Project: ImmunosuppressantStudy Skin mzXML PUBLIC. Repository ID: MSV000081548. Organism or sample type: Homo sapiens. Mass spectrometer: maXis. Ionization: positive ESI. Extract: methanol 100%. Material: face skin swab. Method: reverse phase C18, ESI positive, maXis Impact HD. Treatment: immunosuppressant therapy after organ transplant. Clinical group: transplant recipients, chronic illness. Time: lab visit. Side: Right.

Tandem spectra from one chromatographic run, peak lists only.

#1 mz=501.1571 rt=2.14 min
97.0565 ... 90 | 122.0248 ... 76 | 129.1025 ... 88 | 137.0612 ... 507 | 138.0617 ... 102 | 169.0462 ... 71 | 181.0487 ... 95 | 183.1004 ... 92 | 184.0728 ... 95 | 191.0408 ... 71 | 239.1505 ... 76 | 241.1424 ... 95 | 258.0952 ... 78 | 281.1334 ... 78 | 283.1557 ... 123 | 296.0638 ... 85 | 317.0815 ... 78 | 319.1111 ... 88 | 326.1290 ... 78 | 369.1123 ... 76 | 499.2469 ... 92 | 501.1574 ... 999

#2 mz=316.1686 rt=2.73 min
91.0558 ... 81 | 99.0422 ... 82 | 101.0597 ... 68 | 105.0347 ... 156 | 116.0602 ... 84 | 131.0486 ... 105 | 135.0812 ... 95 | 145.0752 ... 114 | 149.0583 ... 68 | 151.0399 ... 90 | 153.0743 ... 75 | 199.0758 ... 84 | 203.1051 ... 114 | 211.0749 ... 999 | 212.0792 ... 122 | 213.0913 ... 105 | 223.0751 ... 87 | 225.0900 ... 312 | 226.0953 ... 96 | 237.0915 ... 175 | 241.0850 ... 84 | 279.1365 ... 171

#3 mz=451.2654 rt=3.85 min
149.1299 ... 75 | 157.0872 ... 84 | 165.0915 ... 95 | 183.1018 ... 159 | 193.1218 ... 90 | 195.0982 ... 97 | 209.1158 ... 74 | 211.0848 ... 98 | 246.1377 ... 64 | 251.1223 ... 64 | 251.1577 ... 79 | 254.1042 ... 74 | 263.1222 ... 93 | 300.2384 ... 64 | 335.1847 ... 169 | 336.1890 ... 84 | 391.2187 ... 113 | 419.1346 ... 64 | 431.2387 ... 93 | 433.2574 ... 95 | 449.2497 ... 512 | 451.2655 ... 999

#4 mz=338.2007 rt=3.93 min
82.0753 ... 248 | 93.0705 ... 272 | 99.0462 ... 264 | 109.0653 ... 248 | 109.1016 ... 336 | 121.0654 ... 264 | 125.0987 ... 272 | 135.0456 ... 256 | 140.1472 ... 248 | 145.0986 ... 471 | 146.0717 ... 248 | 159.1130 ... 320 | 166.0509 ... 264 | 176.0882 ... 288 | 179.1030 ... 280 | 267.0974 ... 344 | 270.0869 ... 248 | 291.1594 ... 256 | 319.1537 ... 280 | 319.1890 ... 432 | 336.1867 ... 543 | 338.2014 ... 999

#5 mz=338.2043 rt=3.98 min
93.0725 ... 322 | 97.1037 ... 269 | 107.0460 ... 287 | 125.0951 ... 304 | 135.0783 ... 330 | 137.0969 ... 313 | 159.0853 ... 287 | 161.0947 ... 295 | 167.0713 ... 539 | 168.0733 ... 304 | 175.0750 ... 304 | 181.9608 ... 278 | 191.1345 ... 278 | 216.1479 ... 356 | 217.1592 ... 304 | 231.1227 ... 287 | 247.0964 ... 304 | 249.1485 ... 382 | 255.0479 ... 313 | 320.1938 ... 365 | 336.1854 ... 278 | 338.2039 ... 999

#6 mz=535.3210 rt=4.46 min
145.1015 ... 208 | 165.0918 ... 137 | 167.0738 ... 106 | 177.0533 ... 128 | 179.1052 ... 135 | 191.1032 ... 99 | 199.1458 ... 128 | 207.1398 ... 104 | 223.0964 ... 125 | 251.1249 ... 99 | 267.1574 ... 111 | 333.1987 ... 104 | 351.2068 ... 111 | 391.2046 ... 125 | 393.2270 ... 128 | 395.2203 ... 111 | 411.2380 ... 102 | 417.2692 ... 104 | 419.2318 ... 99 | 477.2781 ... 130 | 533.3050 ... 558 | 535.3214 ... 999

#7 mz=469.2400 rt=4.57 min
83.0506 ... 103 | 91.0547 ... 161 | 93.0705 ... 103 | 109.0644 ... 136 | 123.0433 ... 100 | 125.0572 ... 186 | 133.1006 ... 153 | 135.1204 ... 100 | 149.0739 ... 100 | 161.1325 ... 114 | 163.0747 ... 103 | 191.1069 ... 100 | 191.1839 ... 114 | 193.0858 ... 103 | 193.1204 ... 105 | 256.1430 ... 139 | 259.1317 ... 122 | 319.1847 ... 105 | 423.2000 ... 122 | 466.2574 ... 178 | 467.2728 ... 128 | 469.2403 ... 999

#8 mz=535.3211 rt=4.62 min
111.0460 ... 109 | 125.0962 ... 153 | 133.1041 ... 181 | 165.0886 ... 86 | 183.0772 ... 86 | 189.1132 ... 105 | 207.1048 ... 109 | 227.1221 ... 134 | 249.1443 ... 130 | 277.1925 ... 88 | 307.1485 ... 90 | 333.2050 ... 122 | 377.1874 ... 90 | 379.2031 ... 122 | 393.2267 ... 113 | 417.2411 ... 147 | 419.2386 ... 367 | 460.2905 ... 92 | 477.2791 ... 254 | 478.2758 ... 103 | 533.3049 ... 558 | 535.3210 ... 999

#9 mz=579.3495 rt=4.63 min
107.0870 ... 119 | 141.0894 ... 110 | 165.0892 ... 110 | 221.1181 ... 105 | 223.1250 ... 108 | 263.1376 ... 156 | 263.1601 ... 179 | 294.1412 ... 119 | 307.1915 ... 112 | 333.1666 ... 103 | 361.1991 ... 101 | 363.2158 ... 174 | 377.2267 ... 124 | 419.1629 ... 119 | 421.2496 ... 238 | 422.2223 ... 99 | 435.2313 ... 156 | 436.2388 ... 112 | 463.2627 ... 206 | 464.2669 ... 124 | 577.3344 ... 513 | 579.3503 ... 999

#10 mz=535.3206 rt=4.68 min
95.0882 ... 116 | 137.0573 ... 148 | 163.0723 ... 118 | 171.1075 ... 167 | 177.0526 ... 135 | 189.1087 ... 121 | 249.1007 ... 129 | 309.1659 ... 202 | 323.1782 ... 143 | 335.1837 ... 237 | 375.2124 ... 191 | 377.1845 ... 118 | 393.2261 ... 213 | 394.2328 ... 121 | 417.2187 ... 154 | 419.2423 ... 428 | 477.2806 ... 140 | 478.2863 ... 143 | 518.3221 ... 127 | 533.3049 ... 469 | 533.3851 ... 143 | 535.3212 ... 999

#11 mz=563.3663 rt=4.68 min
145.0306 ... 67 | 149.0944 ... 66 | 167.1066 ... 73 | 177.0546 ... 224 | 177.1307 ... 74 | 189.1137 ... 78 | 191.1455 ... 71 | 209.1535 ... 71 | 217.0887 ... 77 | 221.1548 ... 67 | 246.1393 ... 71 | 267.1557 ... 111 | 317.1363 ... 69 | 321.1160 ... 91 | 361.2321 ... 71 | 365.2184 ... 74 | 371.1531 ... 71 | 447.2640 ... 115 | 448.2832 ... 89 | 475.3127 ... 93 | 561.3375 ... 303 | 563.3633 ... 999

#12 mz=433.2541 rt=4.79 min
95.0539 ... 105 | 97.1025 ... 100 | 125.0966 ... 142 | 149.0958 ... 155 | 150.1140 ... 97 | 151.0739 ... 108 | 153.0865 ... 150 | 157.0884 ... 111 | 165.0900 ... 129 | 175.1567 ... 97 | 178.1337 ... 100 | 189.0861 ... 97 | 189.1144 ... 171 | 227.1278 ... 108 | 284.1386 ... 108 | 360.2400 ... 100 | 379.0144 ... 108 | 389.2323 ... 111 | 415.2390 ... 105 | 431.2095 ... 113 | 431.2423 ... 148 | 433.2582 ... 999

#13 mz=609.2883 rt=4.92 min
153.0907 ... 105 | 167.1099 ... 81 | 183.0988 ... 103 | 207.1002 ... 93 | 209.0797 ... 237 | 227.1304 ... 179 | 245.1423 ... 109 | 275.2009 ... 106 | 305.1792 ... 79 | 307.1410 ... 79 | 315.2162 ... 92 | 323.1367 ... 82 | 365.1878 ... 76 | 367.2101 ... 84 | 421.1844 ... 275 | 423.1978 ... 336 | 435.1972 ... 131 | 594.3492 ... 78 | 606.3911 ... 79 | 606.4011 ... 84 | 607.3333 ... 92 | 609.2885 ... 999

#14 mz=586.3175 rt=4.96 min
107.0850 ... 132 | 125.0952 ... 238 | 137.0931 ... 98 | 139.0757 ... 93 | 153.0896 ... 152 | 171.1056 ... 121 | 189.1104 ... 285 | 197.0768 ... 139 | 211.0937 ... 117 | 227.1272 ... 262 | 245.1382 ... 96 | 275.2043 ... 106 | 387.1643 ... 88 | 387.2362 ... 88 | 395.2024 ... 347 | 396.2091 ... 280 | 409.2188 ... 225 | 410.2238 ... 135 | 423.1953 ... 336 | 583.3069 ... 914 | 584.3130 ... 999 | 586.3239 ... 96

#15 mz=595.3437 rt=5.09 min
93.0686 ... 136 | 123.0424 ... 142 | 125.0943 ... 180 | 147.0795 ... 153 | 209.1277 ... 203 | 227.1269 ... 266 | 245.1436 ... 125 | 293.1709 ... 147 | 321.1649 ... 125 | 323.1795 ... 136 | 335.1891 ... 130 | 351.2107 ... 166 | 352.2200 ... 130 | 397.2204 ... 130 | 409.1781 ... 197 | 409.2558 ... 139 | 435.2729 ... 147 | 527.2754 ... 133 | 550.3080 ... 142 | 592.3067 ... 189 | 593.3198 ... 391 | 595.3450 ... 999

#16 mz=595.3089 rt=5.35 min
95.0856 ... 92 | 151.1062 ... 103 | 153.0922 ... 101 | 189.1099 ... 133 | 191.1051 ... 94 | 195.1004 ... 89 | 205.1625 ... 125 | 213.1143 ... 85 | 227.1286 ... 80 | 228.1281 ... 101 | 245.1343 ... 87 | 277.1795 ... 122 | 279.1189 ... 105 | 337.1002 ... 82 | 338.1032 ... 91 | 407.1573 ... 101 | 407.2057 ... 194 | 408.2072 ... 101 | 435.2729 ... 108 | 437.2123 ... 92 | 593.3546 ... 94 | 595.3093 ... 999

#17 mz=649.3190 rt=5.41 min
123.0420 ... 158 | 125.0957 ... 107 | 138.1224 ... 95 | 189.1115 ... 105 | 213.1128 ... 109 | 227.1299 ... 115 | 249.1082 ... 188 | 267.1527 ... 89 | 337.1973 ... 118 | 351.2211 ... 93 | 385.2265 ... 140 | 423.2017 ... 186 | 459.2015 ... 105 | 461.2148 ... 122 | 462.2170 ... 89 | 465.2490 ... 118 | 475.2314 ... 136 | 487.2963 ... 103 | 613.3478 ... 87 | 647.3251 ... 97 | 647.3857 ... 152 | 649.3226 ... 999

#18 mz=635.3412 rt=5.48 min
97.1039 ... 74 | 107.0875 ... 74 | 125.0982 ... 100 | 183.1002 ... 94 | 209.1143 ... 58 | 211.1028 ... 67 | 227.1263 ... 188 | 245.1354 ... 76 | 249.1101 ... 432 | 251.1158 ... 68 | 333.2006 ... 56 | 337.2002 ... 54 | 339.2446 ... 87 | 407.2090 ... 63 | 409.2209 ... 151 | 410.2251 ... 85 | 417.2278 ... 60 | 437.1944 ... 72 | 447.2349 ... 294 | 475.2280 ... 83 | 633.3646 ... 118 | 635.3391 ... 999

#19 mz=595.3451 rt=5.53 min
95.0870 ... 72 | 125.0959 ... 96 | 153.0905 ... 65 | 171.1030 ... 67 | 209.1181 ... 100 | 211.0966 ... 79 | 219.1375 ... 66 | 227.1284 ... 136 | 275.1249 ... 82 | 305.1984 ... 63 | 339.1921 ... 82 | 349.2021 ... 65 | 407.2409 ... 187 | 408.1956 ... 66 | 408.2409 ... 118 | 409.2215 ... 235 | 410.2189 ... 69 | 421.2271 ... 75 | 435.2377 ... 135 | 436.2341 ... 96 | 593.3367 ... 168 | 595.3437 ... 999

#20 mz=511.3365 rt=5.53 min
101.0580 ... 96 | 125.0932 ... 100 | 147.0118 ... 96 | 149.0965 ... 119 | 151.0734 ... 107 | 151.1148 ... 133 | 152.0820 ... 126 | 181.1207 ... 114 | 193.1190 ... 91 | 207.1452 ... 89 | 223.1319 ... 121 | 227.1294 ... 224 | 228.1319 ... 110 | 230.1456 ... 128 | 298.2022 ... 91 | 399.2396 ... 147 | 400.2364 ... 100 | 467.2054 ... 103 | 467.2614 ... 999 | 468.2645 ... 152 | 509.2959 ... 107 | 511.3398 ... 593

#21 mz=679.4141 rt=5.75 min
95.0890 ... 102 | 184.0733 ... 124 | 205.1216 ... 69 | 215.1263 ... 69 | 217.1942 ... 57 | 219.1385 ... 65 | 227.1300 ... 94 | 233.1553 ... 65 | 275.1183 ... 62 | 297.1509 ... 56 | 319.1857 ... 55 | 335.2192 ... 59 | 367.2402 ... 81 | 379.2344 ... 66 | 439.2308 ... 60 | 453.2526 ... 53 | 485.3259 ... 72 | 515.3181 ... 116 | 523.2815 ... 63 | 677.2604 ... 70 | 677.3714 ... 999 | 679.4112 ... 373

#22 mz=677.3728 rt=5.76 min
119.0883 ... 142 | 121.1004 ... 133 | 123.0846 ... 135 | 125.0984 ... 105 | 135.0800 ... 131 | 147.0788 ... 111 | 189.1119 ... 166 | 227.1279 ... 182 | 319.2035 ... 111 | 333.1629 ... 125 | 335.2253 ... 125 | 387.2369 ... 146 | 399.2436 ... 154 | 435.3300 ... 123 | 451.3217 ... 152 | 487.2947 ... 146 | 515.3160 ... 184 | 674.4056 ... 121 | 675.3732 ... 150 | 675.3945 ... 111 | 675.4092 ... 160 | 677.3705 ... 999

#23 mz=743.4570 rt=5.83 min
125.0973 ... 253 | 153.0882 ... 134 | 157.1026 ... 147 | 189.1125 ... 439 | 193.1291 ... 119 | 211.1323 ... 240 | 227.1273 ... 999 | 228.1279 ... 160 | 275.1984 ... 229 | 293.2118 ... 145 | 381.2288 ... 218 | 397.2159 ... 216 | 399.2389 ... 234 | 415.2262 ... 327 | 419.2483 ... 205 | 431.2802 ... 123 | 437.2568 ... 192 | 455.2616 ... 221 | 483.3689 ... 119 | 519.3214 ... 123 | 537.3368 ... 130 | 741.4438 ... 136

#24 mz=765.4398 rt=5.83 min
125.0944 ... 74 | 145.1034 ... 55 | 149.0934 ... 62 | 151.0744 ... 50 | 179.1057 ... 59 | 227.1294 ... 54 | 245.1374 ... 76 | 258.2795 ... 55 | 351.2090 ... 61 | 365.1915 ... 61 | 397.2409 ... 61 | 423.2698 ... 54 | 437.2212 ... 92 | 456.2598 ... 66 | 463.2735 ... 49 | 569.3277 ... 51 | 577.3344 ... 134 | 611.4138 ... 50 | 665.3364 ... 50 | 762.4084 ... 55 | 763.4227 ... 206 | 765.4373 ... 999

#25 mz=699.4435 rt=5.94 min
171.1161 ... 44 | 189.1147 ... 50 | 191.1069 ... 50 | 207.1355 ... 31 | 209.1610 ... 31 | 227.1297 ... 37 | 267.2017 ... 36 | 297.1566 ... 44 | 305.1340 ... 31 | 317.1824 ... 31 | 377.1982 ... 35 | 407.0811 ... 30 | 437.2393 ... 39 | 507.3918 ... 30 | 511.3417 ... 37 | 605.4184 ... 39 | 681.4267 ... 34 | 696.3624 ... 31 | 696.4244 ... 50 | 697.3698 ... 48 | 697.4315 ... 132 | 699.4426 ... 999

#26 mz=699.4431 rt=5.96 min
111.0824 ... 52 | 133.1019 ... 49 | 159.0790 ... 40 | 173.1007 ... 51 | 197.1168 ... 36 | 201.1632 ... 45 | 213.1122 ... 41 | 227.1281 ... 90 | 231.1754 ... 54 | 275.2026 ... 45 | 307.2016 ... 47 | 479.2711 ... 45 | 513.3351 ... 43 | 555.2855 ... 39 | 581.3346 ... 40 | 605.4212 ... 67 | 679.4214 ... 47 | 696.3863 ... 37 | 696.4327 ... 46 | 697.3162 ... 64 | 697.4138 ... 276 | 699.4420 ... 999

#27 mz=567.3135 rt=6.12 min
105.0933 ... 109 | 155.1077 ... 106 | 167.1071 ... 255 | 181.1234 ... 109 | 189.0853 ... 99 | 197.0732 ... 137 | 211.0968 ... 177 | 213.1658 ... 99 | 227.1267 ... 157 | 228.1305 ... 116 | 255.1771 ... 129 | 271.1646 ... 104 | 379.2070 ... 142 | 393.2244 ... 172 | 394.2260 ... 99 | 423.1941 ... 271 | 424.1991 ... 101 | 487.3595 ... 243 | 488.3626 ... 175 | 547.3638 ... 99 | 565.3716 ... 266 | 567.3158 ... 999

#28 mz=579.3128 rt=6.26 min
105.0750 ... 67 | 107.0852 ... 67 | 115.0804 ... 69 | 117.0763 ... 72 | 119.0904 ... 98 | 151.1143 ... 82 | 154.0925 ... 106 | 171.1016 ... 104 | 201.1666 ... 95 | 227.1328 ... 169 | 255.1666 ... 69 | 354.2015 ... 85 | 371.2412 ... 95 | 391.2096 ... 167 | 392.2118 ... 97 | 393.2015 ... 106 | 393.2286 ... 136 | 398.2323 ... 78 | 424.2500 ... 71 | 576.3701 ... 95 | 577.3608 ... 104 | 579.3152 ... 999

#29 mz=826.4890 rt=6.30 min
107.0842 ... 56 | 125.0972 ... 108 | 143.1064 ... 42 | 189.1106 ... 176 | 227.1275 ... 911 | 228.1301 ... 147 | 239.2344 ... 56 | 245.1370 ... 999 | 246.1410 ... 208 | 247.1413 ... 57 | 313.2727 ... 831 | 314.2767 ... 216 | 483.3659 ... 530 | 484.3707 ... 164 | 823.4835 ... 53 | 824.4754 ... 41

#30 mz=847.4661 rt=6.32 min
167.0738 ... 31 | 184.0698 ... 34 | 189.1135 ... 33 | 227.1276 ... 76 | 228.1320 ... 28 | 245.1372 ... 53 | 313.2719 ... 48 | 314.2756 ... 37 | 321.1814 ... 32 | 415.2337 ... 28 | 429.1853 ... 31 | 451.3058 ... 37 | 484.3726 ... 28 | 485.3855 ... 40 | 591.2278 ... 75 | 592.2287 ... 35 | 659.3572 ... 43 | 721.4667 ... 31 | 845.4291 ... 29 | 845.4943 ... 54 | 845.5592 ... 38 | 847.4661 ... 999

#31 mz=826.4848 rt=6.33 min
95.9669 ... 125 | 97.0331 ... 78 | 123.0797 ... 70 | 130.0887 ... 70 | 181.1531 ... 72 | 184.0688 ... 93 | 189.1129 ... 160 | 192.0938 ... 68 | 227.1269 ... 813 | 228.1317 ... 118 | 239.2357 ... 127 | 245.1383 ... 999 | 246.1418 ... 108 | 247.1446 ... 72 | 313.2715 ... 608 | 314.2774 ... 156 | 441.2976 ... 72 | 483.3687 ... 378 | 484.3721 ... 118 | 579.3854 ... 80 | 822.4882 ... 88 | 826.4812 ... 77

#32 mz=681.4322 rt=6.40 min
125.0959 ... 102 | 134.1078 ... 77 | 148.1200 ... 74 | 151.1103 ... 140 | 159.1139 ... 75 | 169.1075 ... 72 | 184.0765 ... 95 | 189.1116 ... 144 | 193.1628 ... 124 | 206.1365 ... 72 | 227.1210 ... 100 | 279.2356 ... 109 | 385.2001 ... 77 | 436.3321 ... 86 | 451.2977 ... 91 | 455.2476 ... 93 | 455.3075 ... 86 | 494.3173 ... 86 | 552.3519 ... 77 | 679.3328 ... 170 | 679.4210 ... 588 | 681.4308 ... 999

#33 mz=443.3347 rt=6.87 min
95.0869 ... 88 | 107.0878 ... 59 | 109.1013 ... 158 | 133.1066 ... 65 | 137.1297 ... 62 | 145.1021 ... 62 | 147.1142 ... 115 | 149.1268 ... 99 | 149.1446 ... 54 | 165.0262 ... 54 | 173.0891 ... 53 | 174.1436 ... 53 | 179.1086 ... 54 | 185.0876 ... 53 | 192.1906 ... 53 | 197.1325 ... 64 | 203.1801 ... 59 | 207.1442 ... 54 | 211.1532 ... 64 | 309.2847 ... 91 | 427.3328 ... 56 | 443.3330 ... 999

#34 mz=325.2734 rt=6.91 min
109.0639 ... 241 | 111.0700 ... 353 | 129.0663 ... 344 | 135.1152 ... 258 | 147.1183 ... 258 | 163.1486 ... 293 | 184.2021 ... 353 | 186.2218 ... 999 | 188.0716 ... 310 | 194.8722 ... 258

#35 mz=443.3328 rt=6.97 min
109.1142 ... 68 | 111.0825 ... 80 | 111.1224 ... 85 | 123.1151 ... 70 | 142.0610 ... 72 | 149.1304 ... 65 | 167.0739 ... 65 | 173.0960 ... 68 | 177.0542 ... 82 | 183.1057 ... 68 | 185.1336 ... 68 | 191.1069 ... 133 | 213.1632 ... 76 | 224.1223 ... 76 | 256.2707 ... 80 | 309.2767 ... 133 | 319.2213 ... 108 | 323.1761 ... 72 | 325.3025 ... 74 | 399.2559 ... 74 | 428.3210 ... 72 | 443.3326 ... 999

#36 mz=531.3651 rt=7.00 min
58.9273 ... 141 | 109.1017 ... 133 | 122.1066 ... 174 | 125.0596 ... 141 | 125.0974 ... 220 | 127.1168 ... 145 | 129.0890 ... 141 | 131.0901 ... 133 | 133.0980 ... 211 | 139.1096 ... 145 | 147.1187 ... 153 | 159.1192 ... 133 | 233.1169 ... 410 | 261.1493 ... 137 | 319.2242 ... 170 | 321.2442 ... 514 | 337.2270 ... 153 | 339.2567 ... 158 | 433.1592 ... 253 | 447.1666 ... 149 | 529.3479 ... 274 | 531.3687 ... 999

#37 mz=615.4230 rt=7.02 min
101.0724 ... 71 | 105.0698 ... 71 | 107.0866 ... 85 | 109.0638 ... 68 | 111.0742 ... 68 | 121.1160 ... 83 | 135.1121 ... 66 | 149.1373 ... 68 | 154.1299 ... 64 | 161.1024 ... 85 | 166.0896 ... 64 | 207.1041 ... 68 | 259.1449 ... 71 | 283.2490 ... 66 | 289.2308 ... 77 | 317.1689 ... 83 | 320.2224 ... 83 | 389.2248 ... 66 | 427.3345 ... 75 | 439.3170 ... 81 | 613.4122 ... 130 | 615.4210 ... 999

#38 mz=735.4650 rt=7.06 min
111.0469 ... 88 | 123.0832 ... 86 | 151.1456 ... 82 | 163.1156 ... 99 | 184.0677 ... 172 | 189.1099 ... 101 | 207.1328 ... 103 | 211.0938 ... 232 | 227.1240 ... 148 | 417.2234 ... 165 | 437.2087 ... 84 | 438.2226 ... 170 | 529.3643 ... 84 | 547.3618 ... 253 | 548.3705 ... 146 | 551.3552 ... 92 | 573.3378 ... 88 | 717.4478 ... 129 | 719.4641 ... 88 | 733.3148 ... 92 | 733.4471 ... 215 | 735.4672 ... 999

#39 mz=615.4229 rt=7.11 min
107.0852 ... 57 | 108.0871 ... 54 | 123.0814 ... 58 | 125.0930 ... 57 | 139.1121 ... 87 | 145.1013 ... 93 | 149.1315 ... 80 | 167.0613 ... 55 | 220.9293 ... 55 | 258.1555 ... 55 | 283.2661 ... 74 | 317.1750 ... 115 | 318.1769 ... 57 | 319.2254 ... 58 | 339.2576 ... 96 | 349.2011 ... 68 | 376.2210 ... 63 | 422.3174 ... 55 | 435.3307 ... 57 | 571.3906 ... 57 | 613.3787 ... 68 | 615.4241 ... 999

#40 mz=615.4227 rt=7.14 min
121.1046 ... 190 | 137.1342 ... 233 | 159.0890 ... 181 | 164.0783 ... 200 | 179.1071 ... 190 | 211.1516 ... 205 | 229.1482 ... 190 | 277.1436 ... 195 | 287.1982 ... 219 | 315.1564 ... 447 | 316.1689 ... 200 | 317.1718 ... 999 | 319.2187 ... 219 | 335.2549 ... 243 | 339.2586 ... 300 | 347.2213 ... 209 | 423.3199 ... 190 | 425.3387 ... 266 | 497.5666 ... 247 | 601.4230 ... 200 | 613.3820 ... 238 | 615.4252 ... 414

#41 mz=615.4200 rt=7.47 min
140.0673 ... 93 | 147.1184 ... 156 | 151.0820 ... 88 | 159.1212 ... 82 | 179.0676 ... 123 | 183.1044 ... 88 | 205.1532 ... 93 | 207.1013 ... 144 | 223.1428 ... 84 | 227.1294 ... 119 | 233.2014 ... 105 | 255.2264 ... 98 | 263.1258 ... 133 | 269.1914 ... 109 | 283.2592 ... 135 | 317.1728 ... 999 | 318.1750 ... 403 | 319.1994 ... 116 | 333.2092 ... 121 | 612.9254 ... 123 | 613.4039 ... 186 | 615.4197 ... 217

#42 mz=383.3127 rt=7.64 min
85.0412 ... 52 | 95.0873 ... 78 | 109.0499 ... 69 | 125.0909 ... 58 | 171.1190 ... 73 | 177.1470 ... 56 | 188.1183 ... 67 | 253.0803 ... 61 | 383.3128 ... 999

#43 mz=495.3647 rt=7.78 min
95.0736 ... 37 | 98.0657 ... 35 | 109.0831 ... 43 | 110.0649 ... 35 | 119.0907 ... 59 | 123.1031 ... 35 | 125.0975 ... 36 | 133.1012 ... 43 | 151.0721 ... 56 | 156.1241 ... 36 | 159.1168 ... 37 | 165.0884 ... 47 | 171.1342 ... 43 | 177.1232 ... 46 | 183.0987 ... 38 | 184.0730 ... 42 | 205.0809 ... 36 | 237.1163 ... 35 | 381.2737 ... 62 | 420.3385 ... 42 | 433.3850 ... 35 | 495.3650 ... 999

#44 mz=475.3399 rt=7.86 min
79.0547 ... 76 | 89.0630 ... 71 | 95.0833 ... 69 | 101.0642 ... 92 | 109.1049 ... 117 | 123.0409 ... 67 | 137.0970 ... 69 | 145.0676 ... 78 | 145.1013 ... 67 | 147.1208 ... 69 | 163.0657 ... 67 | 201.1125 ... 83 | 223.1312 ... 74 | 241.1753 ... 78 | 259.2635 ... 74 | 301.1849 ... 81 | 313.2700 ... 113 | 333.6710 ... 69 | 363.1765 ... 71 | 472.3351 ... 71 | 473.3304 ... 90 | 475.3379 ... 999

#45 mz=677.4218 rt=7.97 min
121.1007 ... 88 | 125.0926 ... 112 | 183.1053 ... 115 | 187.1498 ... 89 | 209.0784 ... 215 | 213.1148 ... 120 | 227.1258 ... 149 | 293.2066 ... 93 | 313.2794 ... 139 | 333.1737 ... 96 | 383.2048 ... 89 | 421.1750 ... 105 | 421.3355 ... 89 | 423.2029 ... 115 | 491.3297 ... 177 | 503.3386 ... 100 | 505.3532 ... 110 | 551.3419 ... 82 | 675.4000 ... 108 | 675.4478 ... 268 | 675.4758 ... 384 | 677.4269 ... 999

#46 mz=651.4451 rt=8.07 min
125.0985 ... 32 | 184.0752 ... 50 | 195.1027 ... 32 | 197.0773 ... 75 | 211.0963 ... 77 | 212.0946 ... 36 | 221.1173 ... 32 | 337.1605 ... 42 | 393.1829 ... 33 | 393.2265 ... 43 | 395.1668 ... 50 | 395.2057 ... 209 | 455.3734 ... 36 | 463.3371 ... 61 | 464.3477 ... 49 | 477.3532 ... 69 | 491.3310 ... 108 | 505.3500 ... 52 | 648.4006 ... 42 | 648.4510 ... 34 | 649.4338 ... 199 | 651.4440 ... 999

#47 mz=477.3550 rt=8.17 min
81.0735 ... 51 | 117.0759 ... 44 | 117.0931 ... 48 | 121.0633 ... 43 | 125.0617 ... 64 | 143.0835 ... 53 | 147.1148 ... 44 | 153.0500 ... 40 | 174.0147 ... 43 | 193.0863 ... 34 | 221.0817 ... 40 | 221.1069 ... 80 | 228.1923 ... 45 | 283.1727 ... 43 | 349.1797 ... 44 | 377.2950 ... 64 | 475.3359 ... 28 | 475.3959 ... 47 | 477.3546 ... 999

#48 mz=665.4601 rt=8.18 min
87.0471 ... 21 | 95.0838 ... 18 | 125.0964 ... 25 | 183.1015 ... 22 | 184.0729 ... 61 | 189.1100 ... 25 | 209.0768 ... 27 | 211.0944 ... 114 | 227.1259 ... 51 | 281.2479 ... 18 | 283.2607 ... 62 | 309.2775 ... 57 | 409.2201 ... 123 | 410.2190 ... 35 | 455.3732 ... 39 | 477.3552 ... 143 | 478.3558 ... 43 | 483.3705 ... 24 | 505.3471 ... 102 | 506.3475 ... 19 | 663.4731 ... 97 | 665.4591 ... 999

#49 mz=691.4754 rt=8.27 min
97.1033 ... 123 | 183.1074 ... 113 | 189.1136 ... 167 | 193.0815 ... 108 | 205.1229 ... 108 | 207.1014 ... 144 | 211.0939 ... 211 | 227.1283 ... 459 | 235.0915 ... 113 | 245.1378 ... 123 | 309.2801 ... 849 | 310.2785 ... 194 | 311.2912 ... 102 | 397.2194 ... 165 | 410.2290 ... 111 | 415.2313 ... 204 | 437.2139 ... 227 | 505.3506 ... 446 | 653.4655 ... 123 | 688.4509 ... 217 | 689.4611 ... 999 | 691.4736 ... 574

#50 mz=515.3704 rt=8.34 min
109.0662 ... 63 | 135.0781 ... 41 | 139.0743 ... 52 | 151.0764 ... 46 | 163.1128 ... 106 | 233.1133 ... 461 | 233.1495 ... 45 | 234.1170 ... 85 | 235.1277 ... 65 | 261.1449 ... 999 | 262.1505 ... 132 | 513.4084 ... 133 | 515.3686 ... 179

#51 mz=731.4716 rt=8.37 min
133.0837 ... 64 | 227.1219 ... 93 | 249.1093 ... 297 | 253.1446 ... 51 | 283.2596 ... 88 | 305.1339 ... 51 | 333.1627 ... 51 | 350.1709 ... 62 | 363.1759 ... 79 | 401.2306 ... 68 | 475.2325 ... 80 | 476.2351 ... 50 | 477.3449 ... 52 | 483.3645 ... 58 | 505.3526 ... 83 | 521.3777 ... 71 | 543.3663 ... 63 | 544.3760 ... 82 | 545.3684 ... 58 | 728.4940 ... 90 | 729.5164 ... 183 | 731.4710 ... 999

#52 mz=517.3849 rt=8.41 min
235.1296 ... 41 | 261.1455 ... 999 | 262.1504 ... 88 | 263.1601 ... 55 | 517.3842 ... 241

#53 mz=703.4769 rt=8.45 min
125.0945 ... 111 | 133.0858 ... 105 | 182.1301 ... 85 | 189.1096 ... 143 | 209.0787 ... 130 | 213.0832 ... 100 | 213.1073 ... 139 | 227.1285 ... 124 | 249.1100 ... 312 | 377.2332 ... 85 | 401.2169 ... 87 | 419.2444 ... 100 | 431.2807 ... 94 | 445.2601 ... 207 | 447.2364 ... 120 | 497.3788 ... 90 | 533.3821 ... 90 | 543.3646 ... 182 | 699.4647 ... 88 | 700.4759 ... 179 | 701.4959 ... 358 | 703.4743 ... 999

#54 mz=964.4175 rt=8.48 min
89.0605 ... 351 | 119.0530 ... 987 | 133.0849 ... 999 | 145.0678 ... 195 | 147.0465 ... 595 | 148.0538 ... 192 | 159.0998 ... 357 | 163.0789 ... 874 | 167.0574 ... 215 | 175.0967 ... 235 | 177.1131 ... 215 | 189.0930 ... 453 | 207.1043 ... 801 | 226.0435 ... 180 | 239.0940 ... 575 | 251.1288 ... 418 | 299.0646 ... 212 | 383.2083 ... 186 | 533.3808 ... 909 | 534.3850 ... 183 | 961.5790 ... 276 | 962.6481 ... 328

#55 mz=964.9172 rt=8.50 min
89.0594 ... 227 | 119.0514 ... 817 | 131.0762 ... 196 | 133.0862 ... 943 | 145.0681 ... 241 | 147.0474 ... 399 | 163.0782 ... 379 | 177.1091 ... 471 | 189.0940 ... 191 | 191.0772 ... 239 | 207.1041 ... 999 | 208.1036 ... 225 | 225.0460 ... 289 | 239.0925 ... 205 | 251.1294 ... 247 | 429.3742 ... 205 | 477.3452 ... 320 | 534.3832 ... 239 | 603.4520 ... 199 | 961.6373 ... 236 | 962.6355 ... 354 | 964.9215 ... 225

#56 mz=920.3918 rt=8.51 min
89.0603 ... 275 | 119.0526 ... 583 | 121.0512 ... 158 | 133.0853 ... 665 | 145.0691 ... 189 | 147.0471 ... 479 | 159.1003 ... 247 | 163.0785 ... 856 | 167.0548 ... 245 | 189.0926 ... 201 | 191.0722 ... 296 | 207.1046 ... 999 | 221.1358 ... 153 | 225.0432 ... 166 | 239.0937 ... 359 | 251.1299 ... 176 | 252.1257 ... 163 | 299.0623 ... 229 | 355.0645 ... 173 | 429.3727 ... 219 | 917.6284 ... 535 | 918.6404 ... 204

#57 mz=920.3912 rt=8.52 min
89.0618 ... 467 | 119.0525 ... 736 | 133.0861 ... 999 | 145.0687 ... 159 | 147.0462 ... 643 | 149.0488 ... 170 | 163.0782 ... 720 | 165.0568 ... 195 | 167.0544 ... 254 | 177.1121 ... 245 | 189.0937 ... 245 | 207.1046 ... 594 | 225.0400 ... 464 | 233.1196 ... 134 | 239.0930 ... 383 | 240.0906 ... 127 | 251.1305 ... 340 | 295.1558 ... 195 | 355.0688 ... 154 | 429.3711 ... 134 | 917.6185 ... 324 | 918.6322 ... 204

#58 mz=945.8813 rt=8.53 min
89.0600 ... 152 | 103.0215 ... 67 | 119.0520 ... 178 | 133.0858 ... 255 | 147.0471 ... 268 | 160.1069 ... 69 | 163.0775 ... 191 | 165.0587 ... 81 | 167.0543 ... 134 | 177.1162 ... 147 | 207.1037 ... 132 | 208.1023 ... 66 | 233.1220 ... 100 | 239.0961 ... 145 | 241.0969 ... 80 | 251.1341 ... 196 | 295.1551 ... 99 | 355.0674 ... 66 | 943.5225 ... 82 | 943.6426 ... 178 | 944.3787 ... 805 | 945.8806 ... 999

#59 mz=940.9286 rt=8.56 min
89.0607 ... 373 | 119.0518 ... 677 | 133.0871 ... 945 | 134.0904 ... 150 | 145.0671 ... 189 | 147.0467 ... 999 | 159.1029 ... 145 | 163.0790 ... 508 | 165.0596 ... 215 | 167.0568 ... 271 | 177.1127 ... 294 | 189.0930 ... 288 | 191.0728 ... 145 | 205.1250 ... 133 | 207.1046 ... 851 | 225.0414 ... 248 | 239.0937 ... 475 | 251.1317 ... 560 | 281.0531 ... 151 | 299.0620 ... 222 | 355.0711 ... 136 | 429.0891 ... 163

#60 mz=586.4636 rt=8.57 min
121.1028 ... 212 | 125.1398 ... 184 | 134.1056 ... 189 | 137.1002 ... 198 | 139.1402 ... 189 | 153.0942 ... 264 | 167.1077 ... 325 | 173.1368 ... 198 | 195.0697 ... 198 | 195.0986 ... 519 | 257.1866 ... 198 | 263.1604 ... 231 | 275.1671 ... 207 | 293.1754 ... 999 | 303.1379 ... 226 | 305.1377 ... 231 | 307.1831 ... 193 | 317.1742 ... 184 | 329.1343 ... 226 | 411.3616 ... 730 | 412.3676 ... 349 | 431.3152 ... 226
